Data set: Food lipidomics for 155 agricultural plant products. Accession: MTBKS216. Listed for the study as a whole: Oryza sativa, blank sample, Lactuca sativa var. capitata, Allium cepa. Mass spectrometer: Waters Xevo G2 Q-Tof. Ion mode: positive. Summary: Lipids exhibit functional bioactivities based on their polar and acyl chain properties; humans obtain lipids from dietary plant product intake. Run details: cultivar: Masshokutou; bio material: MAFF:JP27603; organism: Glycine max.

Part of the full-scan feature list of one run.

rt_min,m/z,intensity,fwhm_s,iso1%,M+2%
2.11,229.106,6.4e2,5,-,-
2.11,195.102,5.9e2,12,-,-
2.11,211.134,2.0e3,5,-,-
2.11,139.047,9.5e2,5,-,-
2.11,211.095,8.1e2,6,-,-
2.11,185.083,8.0e2,2,-,-
2.11,283.265,7.4e2,20,-,-
2.11,213.149,7.1e2,2,-,-
2.11,812.521,6.9e2,2,-,-
2.11,113.060,5.8e2,6,-,-
2.12,831.556,7.2e2,2,-,-
2.12,312.363,6.3e2,4,-,-
2.12,675.428,6.0e2,1,-,-
2.12,405.269,9.0e2,2,-,-
2.12,123.077,8.1e2,2,-,-
2.12,246.176,6.8e2,1,-,-
2.12,269.135,6.3e2,8,-,-
2.12,831.568,6.2e2,2,-,-
2.12,482.405,6.1e2,5,-,-
2.12,280.164,5.8e2,11,-,-
2.12,181.123,5.7e2,10,-,-
2.12,101.060,5.7e2,12,-,-
2.13,228.197,2.1e3,3,-,-
2.13,245.140,5.9e2,4,-,-
2.13,147.928,1.7e3,5,-,-
2.13,167.105,1.1e3,6,-,-
2.13,275.260,9.6e2,3,-,-
2.13,313.239,9.1e2,4,-,-
2.13,155.105,8.9e2,3,-,-
2.13,346.272,6.0e2,5,-,-
2.14,311.295,1.6e3,3,-,-
2.14,260.151,1.1e3,4,-,-
2.14,151.096,9.7e2,2,-,-
2.14,288.180,9.3e2,5,-,-
2.14,253.182,8.1e2,3,-,-
2.14,227.199,7.9e2,10,-,-
2.14,215.126,7.6e2,12,-,-
2.14,211.132,1.8e3,5,-,-
2.14,253.143,9.4e2,15,-,-
2.14,812.539,7.4e2,4,-,-
